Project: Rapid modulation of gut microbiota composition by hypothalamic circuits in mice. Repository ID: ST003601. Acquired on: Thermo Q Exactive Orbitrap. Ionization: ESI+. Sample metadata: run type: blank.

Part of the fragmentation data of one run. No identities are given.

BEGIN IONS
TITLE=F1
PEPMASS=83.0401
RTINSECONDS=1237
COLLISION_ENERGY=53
53.4683 77
53.7773 78
59.9390 83
68.6653 77
71.5527 92
73.2841 100
END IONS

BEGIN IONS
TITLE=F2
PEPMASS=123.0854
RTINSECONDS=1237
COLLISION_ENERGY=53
77.0050 8
80.0492 17
95.0601 13
123.0856 100
END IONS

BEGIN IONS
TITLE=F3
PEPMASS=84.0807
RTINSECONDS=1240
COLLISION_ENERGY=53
56.0497 34
84.0808 100
END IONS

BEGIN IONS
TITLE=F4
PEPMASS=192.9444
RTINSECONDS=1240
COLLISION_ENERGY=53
51.5928 82
53.7454 69
56.6950 96
59.3981 87
59.4330 80
62.1507 92
85.1106 83
157.8937 100
END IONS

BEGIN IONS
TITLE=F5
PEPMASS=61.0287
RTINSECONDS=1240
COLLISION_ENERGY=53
54.1900 25
59.0540 31
61.0286 100
END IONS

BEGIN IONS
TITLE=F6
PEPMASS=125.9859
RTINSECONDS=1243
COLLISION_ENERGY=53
103.1061 100
END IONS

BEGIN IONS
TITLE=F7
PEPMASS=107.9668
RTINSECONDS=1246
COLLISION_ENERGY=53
55.6825 81
61.5322 84
86.6813 100
102.8917 76
END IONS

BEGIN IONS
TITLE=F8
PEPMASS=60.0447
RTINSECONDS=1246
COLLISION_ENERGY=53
60.0447 8
60.0558 1
60.0811 100
END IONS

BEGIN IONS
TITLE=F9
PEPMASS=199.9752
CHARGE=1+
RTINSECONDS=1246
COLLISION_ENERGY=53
57.7107 82
60.3697 83
60.8926 87
62.9245 90
128.0347 100
END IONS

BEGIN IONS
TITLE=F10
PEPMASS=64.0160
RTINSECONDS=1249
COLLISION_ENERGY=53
64.0184 100
END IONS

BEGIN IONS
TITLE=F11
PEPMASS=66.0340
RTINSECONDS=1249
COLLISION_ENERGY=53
63.7909 3
64.0731 4
66.0341 100
END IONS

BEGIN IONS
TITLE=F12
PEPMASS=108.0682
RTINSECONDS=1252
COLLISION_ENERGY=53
50.6729 47
58.2378 62
67.8889 68
69.1518 54
69.8797 56
92.0025 100
END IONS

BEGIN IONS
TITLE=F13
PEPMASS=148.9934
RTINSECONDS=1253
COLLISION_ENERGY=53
51.1802 43
66.7917 54
80.8708 63
92.0015 100
119.8761 57
123.1982 62
132.3269 62
END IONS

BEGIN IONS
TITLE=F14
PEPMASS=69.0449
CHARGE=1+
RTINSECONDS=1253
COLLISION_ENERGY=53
54.4135 2
59.9320 2
60.6173 2
63.2924 2
64.5088 2
69.0449 100
END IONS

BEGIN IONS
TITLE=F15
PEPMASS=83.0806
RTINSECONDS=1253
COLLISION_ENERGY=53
56.1542 73
79.9027 100
END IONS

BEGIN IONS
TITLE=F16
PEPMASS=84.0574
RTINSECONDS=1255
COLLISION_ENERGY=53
56.0497 58
84.0558 100
END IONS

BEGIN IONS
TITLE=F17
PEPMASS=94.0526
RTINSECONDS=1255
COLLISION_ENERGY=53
52.0187 100
61.0958 57
64.3654 47
65.1195 54
70.1442 52
70.2407 46
82.1510 50
END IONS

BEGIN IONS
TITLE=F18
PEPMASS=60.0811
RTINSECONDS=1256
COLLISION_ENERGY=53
60.0447 9
60.0811 100
END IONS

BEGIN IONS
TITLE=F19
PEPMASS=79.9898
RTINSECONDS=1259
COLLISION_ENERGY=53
54.9226 100
57.5299 91
58.7130 99
65.5937 98
END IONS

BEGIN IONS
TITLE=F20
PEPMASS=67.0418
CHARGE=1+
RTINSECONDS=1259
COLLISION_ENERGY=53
55.9954 100
END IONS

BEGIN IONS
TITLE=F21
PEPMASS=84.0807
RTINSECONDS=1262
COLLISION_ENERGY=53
51.9406 23
84.0811 100
END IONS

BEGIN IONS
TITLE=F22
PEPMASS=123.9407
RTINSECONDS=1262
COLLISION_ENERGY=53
77.0913 100
77.9666 37
92.0039 49
112.8670 45
END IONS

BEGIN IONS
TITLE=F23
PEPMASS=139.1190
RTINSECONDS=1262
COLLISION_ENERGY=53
92.0007 65
92.1104 100
93.4387 53
END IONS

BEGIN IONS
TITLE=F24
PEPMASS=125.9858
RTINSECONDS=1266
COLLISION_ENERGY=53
54.9533 70
65.2614 77
69.5496 78
90.6058 100
END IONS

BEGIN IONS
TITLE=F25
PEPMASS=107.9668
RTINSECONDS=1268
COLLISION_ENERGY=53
52.3045 100
56.0437 89
57.6010 90
END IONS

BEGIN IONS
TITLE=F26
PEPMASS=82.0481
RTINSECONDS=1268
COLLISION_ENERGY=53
55.0377 100
END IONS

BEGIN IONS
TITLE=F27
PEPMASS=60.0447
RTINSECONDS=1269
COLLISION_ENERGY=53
60.0447 9
60.0560 1
60.0811 100
END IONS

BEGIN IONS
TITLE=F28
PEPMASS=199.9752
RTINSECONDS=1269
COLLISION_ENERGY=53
50.2631 68
52.1057 80
57.5241 83
60.9237 82
65.8922 85
66.4181 77
112.4479 92
115.7406 100
137.1326 99
END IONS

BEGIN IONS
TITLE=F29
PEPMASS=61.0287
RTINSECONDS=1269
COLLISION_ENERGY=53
59.8936 13
61.0287 46
61.0399 42
61.0845 100
END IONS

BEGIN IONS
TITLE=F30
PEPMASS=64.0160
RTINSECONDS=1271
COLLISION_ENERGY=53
64.0186 100
END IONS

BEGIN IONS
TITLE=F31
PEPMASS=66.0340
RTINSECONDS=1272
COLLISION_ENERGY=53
55.3600 3
56.5296 3
66.0341 100
END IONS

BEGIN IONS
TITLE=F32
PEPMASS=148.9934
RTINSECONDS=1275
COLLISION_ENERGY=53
62.0528 70
64.0103 72
92.0045 95
107.9669 100
END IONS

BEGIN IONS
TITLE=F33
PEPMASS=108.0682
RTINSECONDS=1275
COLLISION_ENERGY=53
51.3799 43
72.9885 60
77.4618 58
85.2612 53
92.0025 100
104.4778 70
END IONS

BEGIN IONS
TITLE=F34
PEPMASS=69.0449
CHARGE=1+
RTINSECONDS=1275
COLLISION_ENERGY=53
51.1779 2
69.0449 100
END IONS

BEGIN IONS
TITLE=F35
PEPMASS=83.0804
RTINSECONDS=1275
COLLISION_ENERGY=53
51.2544 90
51.8286 88
56.1547 89
66.6201 100
END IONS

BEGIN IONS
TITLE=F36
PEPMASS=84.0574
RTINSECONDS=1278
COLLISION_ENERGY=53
56.0498 56
63.8987 62
79.0301 68
84.0557 100
END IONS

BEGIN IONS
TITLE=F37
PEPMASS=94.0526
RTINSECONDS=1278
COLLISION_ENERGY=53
52.0185 63
62.0452 39
67.2737 39
68.7343 37
78.2514 43
85.5021 49
92.0032 100
END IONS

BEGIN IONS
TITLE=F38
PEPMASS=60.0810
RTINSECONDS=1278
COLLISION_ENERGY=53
60.0447 10
60.0559 1
60.0811 100
END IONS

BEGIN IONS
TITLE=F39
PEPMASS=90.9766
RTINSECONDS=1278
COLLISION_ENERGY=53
50.4234 45
72.1921 48
73.0842 100
END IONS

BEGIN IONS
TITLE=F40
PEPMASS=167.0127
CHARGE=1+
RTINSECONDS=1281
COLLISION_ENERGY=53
63.1040 25
70.5308 27
81.2769 28
84.9597 100
92.0035 46
92.6461 26
99.7550 32
101.7048 26
139.3661 35
150.0891 28
END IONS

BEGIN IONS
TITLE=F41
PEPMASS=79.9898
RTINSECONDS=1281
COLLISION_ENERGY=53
53.2156 75
54.2701 100
54.6665 86
61.9375 84
62.9615 90
74.4165 82
77.0860 91
77.3376 83
77.6346 86
END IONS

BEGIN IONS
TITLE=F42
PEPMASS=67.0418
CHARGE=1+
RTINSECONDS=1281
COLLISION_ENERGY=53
50.1958 88
53.8427 100
END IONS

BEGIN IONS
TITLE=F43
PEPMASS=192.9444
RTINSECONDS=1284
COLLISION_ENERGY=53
62.0175 92
66.8999 90
67.1076 100
90.4444 99
97.9367 92
END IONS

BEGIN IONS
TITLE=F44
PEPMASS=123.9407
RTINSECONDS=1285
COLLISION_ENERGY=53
50.9409 94
77.0914 95
92.0037 100
END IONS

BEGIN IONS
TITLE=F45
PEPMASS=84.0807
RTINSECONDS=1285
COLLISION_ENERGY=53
56.0499 25
84.0808 100
END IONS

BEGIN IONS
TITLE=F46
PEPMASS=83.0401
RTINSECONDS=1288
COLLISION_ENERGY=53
51.9558 40
72.4947 51
74.0963 100
END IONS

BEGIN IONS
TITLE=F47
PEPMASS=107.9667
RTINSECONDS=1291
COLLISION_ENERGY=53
55.5045 75
72.6726 100
76.9821 96
89.6650 97
END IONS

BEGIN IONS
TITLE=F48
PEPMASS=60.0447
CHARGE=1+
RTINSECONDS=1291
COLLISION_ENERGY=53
60.0447 7
60.0560 2
60.0811 100
END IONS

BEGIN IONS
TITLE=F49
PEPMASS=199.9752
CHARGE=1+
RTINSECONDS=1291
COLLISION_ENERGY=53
50.6716 83
55.5849 82
58.7150 82
66.2639 79
68.8669 84
74.7017 81
78.0874 88
124.7871 98
169.4865 100
END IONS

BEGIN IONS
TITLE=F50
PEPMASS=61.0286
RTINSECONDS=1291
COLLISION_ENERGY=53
61.0286 46
61.0399 42
61.0845 100
61.3659 11
END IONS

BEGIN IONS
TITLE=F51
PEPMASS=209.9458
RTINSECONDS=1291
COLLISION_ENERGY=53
154.0393 98
160.3533 100
END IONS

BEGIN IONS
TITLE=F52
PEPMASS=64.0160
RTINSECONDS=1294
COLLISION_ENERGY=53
64.0184 100
END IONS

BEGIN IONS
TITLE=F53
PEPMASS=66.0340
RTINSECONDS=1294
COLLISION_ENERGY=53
54.3750 3
66.0341 100
END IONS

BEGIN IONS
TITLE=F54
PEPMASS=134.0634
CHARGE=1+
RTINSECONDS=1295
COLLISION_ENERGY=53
52.0423 28
55.0749 28
59.9905 24
74.0096 26
86.8738 28
134.0634 100
END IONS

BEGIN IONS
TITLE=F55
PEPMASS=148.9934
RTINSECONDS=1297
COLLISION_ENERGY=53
51.5508 68
52.3212 84
53.3226 82
55.3038 72
57.5463 77
66.2056 78
70.8110 80
91.0609 100
123.6340 95
END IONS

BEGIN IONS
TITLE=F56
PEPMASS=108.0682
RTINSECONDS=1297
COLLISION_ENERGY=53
62.9996 85
68.8783 80
71.9591 94
92.0019 100
END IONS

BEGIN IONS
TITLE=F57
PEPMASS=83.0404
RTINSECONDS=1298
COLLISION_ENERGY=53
60.8621 74
63.2931 71
69.9718 71
73.8481 79
75.1894 85
76.5444 100
END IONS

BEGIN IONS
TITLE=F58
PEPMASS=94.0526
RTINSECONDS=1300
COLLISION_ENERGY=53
52.0185 100
56.7586 57
58.1311 62
62.0184 65
65.6880 69
68.2796 72
68.9658 73
77.3697 62
END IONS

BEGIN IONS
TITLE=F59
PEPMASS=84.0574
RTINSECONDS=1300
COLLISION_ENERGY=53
56.9536 43
84.0557 100
END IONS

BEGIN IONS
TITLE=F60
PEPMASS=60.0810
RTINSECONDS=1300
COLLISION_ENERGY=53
60.0447 8
60.0559 1
60.0811 100
END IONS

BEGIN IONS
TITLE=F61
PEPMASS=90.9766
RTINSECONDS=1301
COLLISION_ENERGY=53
50.0158 25
50.1991 24
50.8244 25
53.4339 24
55.8457 27
73.0842 100
88.1938 40
END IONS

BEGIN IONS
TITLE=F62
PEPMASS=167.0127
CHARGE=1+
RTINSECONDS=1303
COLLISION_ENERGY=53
84.9597 100
92.0030 65
109.0836 59
152.0002 53
153.1248 55
END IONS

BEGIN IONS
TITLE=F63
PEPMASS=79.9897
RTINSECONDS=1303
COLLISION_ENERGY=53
50.8836 75
54.3865 83
65.9143 85
67.3095 100
END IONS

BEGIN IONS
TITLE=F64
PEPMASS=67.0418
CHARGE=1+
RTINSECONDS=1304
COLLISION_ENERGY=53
50.0665 59
53.0654 64
67.0418 100
END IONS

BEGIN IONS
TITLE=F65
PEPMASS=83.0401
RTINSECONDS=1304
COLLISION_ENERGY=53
67.5660 94
75.2176 93
76.5609 100
END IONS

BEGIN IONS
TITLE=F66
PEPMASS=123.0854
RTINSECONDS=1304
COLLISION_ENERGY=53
67.0515 10
80.0494 21
92.0038 13
95.0605 20
96.8955 10
123.0855 100
END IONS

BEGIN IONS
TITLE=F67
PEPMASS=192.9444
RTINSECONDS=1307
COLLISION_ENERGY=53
54.0050 52
54.0757 57
59.0494 80
92.0017 100
138.1571 69
END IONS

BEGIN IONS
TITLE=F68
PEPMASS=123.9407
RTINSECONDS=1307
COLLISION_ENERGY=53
58.9092 33
70.8848 34
77.0913 100
79.0541 44
83.0602 35
90.9956 35
END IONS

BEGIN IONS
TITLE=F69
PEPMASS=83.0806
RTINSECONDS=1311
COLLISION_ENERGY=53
52.7507 36
56.0498 37
74.0965 100
80.4572 40
END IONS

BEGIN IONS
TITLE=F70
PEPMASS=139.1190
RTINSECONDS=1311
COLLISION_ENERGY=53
56.6682 50
61.5207 50
66.2859 50
92.1103 100
107.1983 63
121.0393 62
139.1228 64
END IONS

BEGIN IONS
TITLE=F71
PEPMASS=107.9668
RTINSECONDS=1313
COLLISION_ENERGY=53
81.9522 98
84.9009 85
94.0989 100
END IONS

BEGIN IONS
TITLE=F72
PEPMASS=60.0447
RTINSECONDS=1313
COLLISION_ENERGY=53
60.0447 8
60.0560 1
60.0811 100
END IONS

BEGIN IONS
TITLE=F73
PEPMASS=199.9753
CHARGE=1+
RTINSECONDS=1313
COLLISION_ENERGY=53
53.9899 77
56.9260 68
139.1233 87
174.1692 100
END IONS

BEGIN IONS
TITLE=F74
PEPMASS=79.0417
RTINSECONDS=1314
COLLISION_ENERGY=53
52.0186 100
58.0215 6
63.9980 17
66.0342 6
72.3490 6
79.0416 8
END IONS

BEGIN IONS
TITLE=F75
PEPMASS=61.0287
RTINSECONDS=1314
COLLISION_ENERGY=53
54.6723 26
61.0286 100
END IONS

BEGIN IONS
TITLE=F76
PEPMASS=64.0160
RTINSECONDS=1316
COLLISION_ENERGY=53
52.2348 51
53.6002 49
59.2560 49
59.4008 50
64.0185 100
END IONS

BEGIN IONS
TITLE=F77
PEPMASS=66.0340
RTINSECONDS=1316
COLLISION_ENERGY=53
58.1642 3
66.0341 100
END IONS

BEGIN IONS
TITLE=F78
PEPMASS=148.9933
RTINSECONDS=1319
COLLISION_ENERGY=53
65.6533 76
69.6130 70
74.1699 75
77.6599 72
84.3465 87
86.6956 100
95.4547 76
126.5089 79
END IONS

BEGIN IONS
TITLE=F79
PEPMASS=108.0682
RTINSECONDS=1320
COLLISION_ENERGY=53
51.3297 78
55.2575 87
58.1325 63
61.6796 63
78.1852 76
92.0040 100
100.9790 86
END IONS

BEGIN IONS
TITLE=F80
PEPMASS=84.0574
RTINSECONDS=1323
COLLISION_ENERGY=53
50.9632 64
56.0500 88
84.0560 100
END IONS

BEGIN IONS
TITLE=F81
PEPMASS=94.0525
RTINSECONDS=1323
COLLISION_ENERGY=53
52.0187 100
55.8672 54
62.1425 55
62.3087 67
63.9913 55
68.3966 60
81.2567 62
90.2843 62
END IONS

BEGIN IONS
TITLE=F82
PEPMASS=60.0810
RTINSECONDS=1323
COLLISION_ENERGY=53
60.0447 7
60.0811 100
END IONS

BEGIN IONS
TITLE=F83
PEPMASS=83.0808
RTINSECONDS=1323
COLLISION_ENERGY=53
57.0412 83
71.1693 100
END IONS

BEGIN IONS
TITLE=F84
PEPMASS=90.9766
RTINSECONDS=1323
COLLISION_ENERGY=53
60.0904 33
73.0843 100
77.8754 35
END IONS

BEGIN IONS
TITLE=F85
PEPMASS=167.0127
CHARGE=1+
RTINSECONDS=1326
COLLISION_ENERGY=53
84.9598 100
90.0440 70
92.0012 88
117.0440 70
END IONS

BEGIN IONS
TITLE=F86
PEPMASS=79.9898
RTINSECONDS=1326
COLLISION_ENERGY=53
51.7363 81
52.9322 86
53.7162 92
56.5580 96
58.9603 98
79.9875 100
END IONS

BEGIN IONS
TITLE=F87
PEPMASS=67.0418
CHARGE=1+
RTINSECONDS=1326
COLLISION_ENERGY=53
62.8951 100
END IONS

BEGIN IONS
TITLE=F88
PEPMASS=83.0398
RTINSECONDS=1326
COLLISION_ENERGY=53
57.0515 100
60.5700 100
63.2625 99
END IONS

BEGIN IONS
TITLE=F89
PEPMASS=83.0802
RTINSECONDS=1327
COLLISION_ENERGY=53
56.5891 82
57.4226 82
60.9047 92
63.3073 75
77.7226 100
END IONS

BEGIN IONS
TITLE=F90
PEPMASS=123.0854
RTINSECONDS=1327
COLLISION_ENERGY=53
80.0497 25
92.0023 13
95.0605 16
96.0442 16
117.0714 10
123.0857 100
END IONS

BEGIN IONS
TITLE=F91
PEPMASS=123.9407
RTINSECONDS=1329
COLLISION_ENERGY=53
77.0913 100
92.0036 56
99.9749 43
113.0993 55
END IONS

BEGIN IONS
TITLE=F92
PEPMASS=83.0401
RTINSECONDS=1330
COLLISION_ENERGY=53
63.6099 100
END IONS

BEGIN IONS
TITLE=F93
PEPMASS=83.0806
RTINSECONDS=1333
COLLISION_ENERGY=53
52.4896 51
56.3599 53
64.6042 56
74.0967 100
77.5588 58
END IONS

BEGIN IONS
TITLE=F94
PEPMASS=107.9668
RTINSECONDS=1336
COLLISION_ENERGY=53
56.9440 75
60.3716 80
65.5714 86
70.3765 100
END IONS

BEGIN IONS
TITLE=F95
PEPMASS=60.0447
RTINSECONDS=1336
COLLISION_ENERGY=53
60.0448 7
60.0560 1
60.0811 100
END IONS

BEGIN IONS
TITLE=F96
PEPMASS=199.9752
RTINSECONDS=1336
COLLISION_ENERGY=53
50.1385 66
51.4285 70
57.0701 85
76.0563 74
110.5303 82
157.8719 100
END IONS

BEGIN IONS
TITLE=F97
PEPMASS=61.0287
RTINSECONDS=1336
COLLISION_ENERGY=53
61.0286 55
61.0399 43
61.0845 100
END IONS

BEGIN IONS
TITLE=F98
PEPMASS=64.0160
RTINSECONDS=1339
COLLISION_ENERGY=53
51.8873 31
59.6758 31
61.6841 33
64.0183 100
END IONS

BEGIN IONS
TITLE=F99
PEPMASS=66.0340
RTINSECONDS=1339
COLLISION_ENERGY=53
56.2517 3
66.0341 100
END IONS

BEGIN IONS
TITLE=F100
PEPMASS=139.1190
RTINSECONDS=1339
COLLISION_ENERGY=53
53.6301 59
58.4264 62
60.2496 70
60.3145 66
68.0583 65
86.6890 74
90.3948 75
90.6107 76
92.1105 100
END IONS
